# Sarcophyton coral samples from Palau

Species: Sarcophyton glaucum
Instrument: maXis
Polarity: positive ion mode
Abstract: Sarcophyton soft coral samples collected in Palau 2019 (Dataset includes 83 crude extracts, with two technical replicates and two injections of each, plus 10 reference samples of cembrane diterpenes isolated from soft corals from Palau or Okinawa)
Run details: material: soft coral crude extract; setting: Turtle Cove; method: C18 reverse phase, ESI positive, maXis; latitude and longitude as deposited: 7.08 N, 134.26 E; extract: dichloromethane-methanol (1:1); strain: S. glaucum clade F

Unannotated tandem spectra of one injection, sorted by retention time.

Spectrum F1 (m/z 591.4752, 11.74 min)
    m/z (Th)    INTENSITY
    109.0725            2
    112.0853            2
    119.0583            3
    121.0777            3
    123.0896            2
    131.0614            2
    133.0770            2
    149.0715            4
    157.0801            2
    161.1101            2
    195.0813            2
    285.2066            2
    307.1927           38
    307.2543            2
    308.1953            8
    309.1557            2
    320.2271            2
    335.2494            4
    336.2512            2
    356.3818            3
    588.5510           13
    589.4138            5
    589.4970            2
    589.5529            4
    589.9033            2
    591.4742          100

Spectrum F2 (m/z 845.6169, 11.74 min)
    m/z (Th)    INTENSITY
    128.1199            1
    217.0659            1
    235.0833            1
    251.0766            2
    279.0701            7
    280.0764            2
    297.0865            8
    415.1980            1
    625.5300            1
    673.4713            5
    674.4671            1
    707.5604            1
    709.5645            1
    710.5657            1
    733.4932            2
    734.4879            3
    739.5756            1
    783.6013            1
    785.5933            6
    786.6003            3
    787.6208            2
    826.6252            1
    841.7077            1
    842.6577            5
    842.7456            1
    843.6097            1
    843.6649            5
    845.6163          100

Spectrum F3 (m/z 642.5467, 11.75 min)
    m/z (Th)    INTENSITY
     84.9988           10
    109.0766            4
    157.0794            4
    165.0688            5
    177.1483            6
    191.0874            4
    196.1613            4
    197.0607            4
    205.1053            5
    267.2510            6
    271.1934            5
    281.1778            5
    285.2646            7
    297.1953           23
    298.2004            4
    299.1896           45
    300.1913            7
    357.2160            5
    639.5406           18
    640.5507          100

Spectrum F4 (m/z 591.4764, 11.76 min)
    m/z (Th)    INTENSITY
     93.0428            2
     95.0206           10
    121.0755            2
    145.0790            1
    147.0967            2
    149.0719            4
    159.0941            1
    161.0752            2
    161.1122            2
    307.1922           34
    308.1936            9
    335.2477            6
    336.2513            2
    363.2769            2
    588.5497            8
    589.4210            1
    591.4764          100

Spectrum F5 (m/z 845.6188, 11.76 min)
    m/z (Th)    INTENSITY
    189.0750            2
    207.0831            1
    217.0671            2
    226.9351            1
    233.0670            3
    235.0811            2
    251.0746            2
    261.0628            1
    279.0743           12
    280.0737            2
    281.0836            2
    297.0835           11
    298.0881            2
    299.1068            1
    305.1608            2
    561.3393            2
    673.4689            4
    733.4939            1
    734.4900            2
    782.6278            1
    785.5949            6
    786.5997            6
    842.6548            3
    843.5082            1
    843.7001            3
    845.6161          100

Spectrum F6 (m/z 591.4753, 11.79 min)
    m/z (Th)    INTENSITY
     95.0212            6
    131.0626            1
    135.0938            1
    149.0741            3
    161.0751            2
    189.1447            1
    199.1292            1
    211.1308            1
    285.2084            1
    307.1919           27
    308.1965            7
    335.2449            4
    588.5491            2
    589.4220            1
    591.4751          100

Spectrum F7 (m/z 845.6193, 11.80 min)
    m/z (Th)    INTENSITY
    187.0569            2
    217.0732            2
    224.1868            3
    226.9399            2
    233.0657            3
    235.0781            5
    251.0744            5
    275.1047            2
    279.0740           22
    280.0800            4
    297.0853           17
    298.0886            3
    561.3407            2
    673.4751            3
    709.5659            2
    710.5713            3
    733.4948            7
    781.6099            2
    785.6018            7
    786.5966            3
    842.6759            2
    843.5948            2
    843.6814            2
    843.7278            3
    845.6190          100

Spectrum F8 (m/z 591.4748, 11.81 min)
    m/z (Th)    INTENSITY
     95.0207            6
    121.0750            1
    135.0929            2
    149.0738            4
    157.0784            1
    161.0733            1
    285.2104            1
    307.1917           27
    307.2504            1
    308.1955            6
    325.2041            1
    335.2455            7
    336.2467            1
    588.5479            2
    591.4742          100

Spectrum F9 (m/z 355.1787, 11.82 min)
    m/z (Th)    INTENSITY
    123.0195            6
    181.0641            6
    209.0576            6
    295.1244            5
    300.3232           13
    353.1329            6
    355.1805          100

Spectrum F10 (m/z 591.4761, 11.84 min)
    m/z (Th)    INTENSITY
     93.0413            1
     95.0203            3
    107.0570            1
    120.0664            1
    121.0763            1
    131.0610            1
    133.0786            1
    135.0942            1
    149.0738            2
    161.1148            1
    285.2067            1
    307.1915           15
    308.1950            3
    335.2465            8
    336.2515            2
    588.5461            2
    589.4288            1
    589.5517            1
    591.4763          100

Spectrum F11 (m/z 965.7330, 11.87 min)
    m/z (Th)    INTENSITY
    226.9358            3
    309.2662            1
    310.2741            1
    963.7046            1
    965.7346          100

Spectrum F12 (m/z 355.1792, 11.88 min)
    m/z (Th)    INTENSITY
    123.0136            6
    221.0992            5
    295.1425            7
    313.1638            6
    353.1406            9
    353.1646           12
    353.1970            9
    355.1780          100

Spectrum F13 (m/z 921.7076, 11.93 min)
    m/z (Th)    INTENSITY
    309.2659            3
    310.2703            1
    489.2682            1
    625.2167            1
    626.2231            1
    627.2183            1
    643.2344            1
    645.2595            1
    917.7485            1
    918.1846            1
    919.6910            1
    921.7072          100

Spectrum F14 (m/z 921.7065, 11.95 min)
    m/z (Th)    INTENSITY
    158.9425            1
    309.2697            2
    310.2707            1
    625.2029            1
    626.2416            1
    627.2234            1
    643.2265            1
    644.2326            1
    645.2331            1
    647.2388            1
    921.7070          100

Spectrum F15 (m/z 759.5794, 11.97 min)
    m/z (Th)    INTENSITY
     64.9447            1
     71.0532            1
     95.0569            1
     97.0713            1
    101.0440            2
    123.0161            1
    147.0912            1
    149.1109            2
    159.0955            1
    161.1118            1
    179.1259            1
    203.1615            2
    297.2440            1
    311.2610            2
    347.2638            1
    355.1773            1
    375.2466            1
    383.3584            1
    409.3776            2
    535.3226            3
    536.3300            1
    647.4556           13
    648.4471            4
    649.4542            2
    700.5844            2
    756.5974            1
    757.5742            6
    759.5781          100

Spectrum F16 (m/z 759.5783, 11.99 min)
    m/z (Th)    INTENSITY
    147.0947            1
    161.1115            1
    195.0804            1
    226.9332            1
    229.1794            1
    247.0766            1
    297.2425            1
    311.2644            1
    369.3387            1
    371.2552            1
    383.3615            1
    409.3802            1
    477.2827            1
    517.2721            1
    517.3148            1
    535.3226            3
    536.3213            1
    647.4510           12
    648.4506            4
    649.4566            2
    701.6094            1
    740.7324            1
    756.5659            1
    756.6127            1
    757.6185            2
    759.5780          100

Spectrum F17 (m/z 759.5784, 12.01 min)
    m/z (Th)    INTENSITY
    109.0762            1
    184.0559            1
    255.1989            1
    297.2507            1
    409.3766            1
    423.1890            1
    535.3276            3
    536.3232            1
    647.4509           15
    648.4570            5
    649.4517            2
    756.6183            1
    757.5717            2
    759.5779          100

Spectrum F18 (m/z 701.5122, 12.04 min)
    m/z (Th)    INTENSITY
    293.1235          100
    294.1282           17
    701.5124           86

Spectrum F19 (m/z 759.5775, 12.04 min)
    m/z (Th)    INTENSITY
     97.0741            1
    101.0411            1
    133.0774            1
    147.0961            1
    149.1102            1
    158.9405            1
    161.1123            1
    175.1303            1
    203.1622            1
    297.2381            1
    312.2639            1
    351.2148            1
    369.3384            1
    383.3606            1
    409.3774            1
    447.2816            1
    517.3093            1
    535.3258            3
    536.3201            1
    647.4469           10
    648.4515            4
    649.4622            2
    689.5095            1
    756.5962            1
    757.3854            1
    757.4571            1
    757.5793            2
    759.5777          100

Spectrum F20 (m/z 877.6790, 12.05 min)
    m/z (Th)    INTENSITY
    226.9369            1
    309.2650            1
    601.4523            1
    793.6749            1
    805.5869            1
    811.4665            4
    812.4648            1
    813.4798            1
    829.5239            1
    874.6447            1
    874.7151            1
    877.6786          100

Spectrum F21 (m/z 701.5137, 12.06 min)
    m/z (Th)    INTENSITY
    293.1242          100
    294.1281           20
    701.5118           92

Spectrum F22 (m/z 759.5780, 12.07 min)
    m/z (Th)    INTENSITY
     83.0562            1
    101.0431            1
    147.0944            1
    149.1074            1
    175.1279            1
    184.0543            1
    217.1746            1
    226.9357            1
    255.1967            2
    297.2453            1
    312.2615            1
    349.1570            1
    354.2575            1
    376.2962            1
    399.2035            1
    409.3770            1
    423.1928            1
    535.3188            3
    536.3270            1
    647.4489           11
    648.4551            5
    689.5109            1
    701.5253            1
    756.4731            1
    756.5835            1
    757.5739            3
    757.6436            2
    759.5777          100

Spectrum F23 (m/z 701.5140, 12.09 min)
    m/z (Th)    INTENSITY
    293.1244          100
    294.1280           16
    701.5139           86

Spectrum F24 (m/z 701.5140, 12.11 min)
    m/z (Th)    INTENSITY
    293.1245          100
    294.1278           15
    701.5128           82

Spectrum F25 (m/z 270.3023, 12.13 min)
    m/z (Th)    INTENSITY
     85.0727            2
    100.0857            1
    102.1021            4
    131.0623            1
    186.2035           30
    187.2045            3
    226.2377           13
    227.2385            3
    228.2415            2
    254.2367            2
    268.2484            3
    270.3022          100

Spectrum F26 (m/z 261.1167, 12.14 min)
    m/z (Th)    INTENSITY
     90.9482            6
    105.0426            8
    110.0677           11
    152.0424            6
    158.0747            5
    161.0726            6
    261.1177          100

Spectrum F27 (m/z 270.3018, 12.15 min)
    m/z (Th)    INTENSITY
     83.0556            4
     97.0361            1
     97.0729            1
    100.0815            3
    102.1014            4
    105.0438            2
    111.0901            1
    114.0994            1
    119.0390            1
    124.0607            1
    126.1035            1
    133.0757            1
    148.0643            2
    184.1855            2
    186.2026           28
    187.2058            2
    188.2051            1
    209.1689            1
    226.2368           20
    227.2403            3
    254.2274            1
    268.2505            3
    270.3020          100

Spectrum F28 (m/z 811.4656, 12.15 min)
    m/z (Th)    INTENSITY
    128.1176            1
    150.0797            1
    158.9421            1
    184.0517            2
    226.9321            1
    230.9837            1
    270.9747            2
    301.2072            1
    329.0246            1
    362.9171            1
    383.3622            1
    555.2180            9
    556.2232            2
    557.2273            1
    583.2521           14
    584.2499            4
    585.2687            2
    586.2601            1
    667.6008            1
    689.5240            1
    807.6356            1
    808.6426            2
    808.6819            2
    809.4507            2
    809.5452            2
    809.6486            1
    809.7015            2
    811.4651          100

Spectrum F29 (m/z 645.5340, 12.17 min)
    m/z (Th)    INTENSITY
    262.2388           14
    264.2551           67
    265.2581           15
    280.2509           32
    281.2547            4
    500.4794           20
    501.4832            8
    502.4953           93
    503.4985           33
    504.4994            6
    518.4907           28
    519.4938            9
    520.5059          100
    521.5104           37
    522.5143            8
    627.5286            5

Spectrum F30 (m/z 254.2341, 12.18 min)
    m/z (Th)    INTENSITY
     83.0561            6
     97.0736            4
    109.0741            4
    123.0925            4
    151.1261            4
    210.2046            4
    212.2199          100
    213.2237           13
    254.2327           18
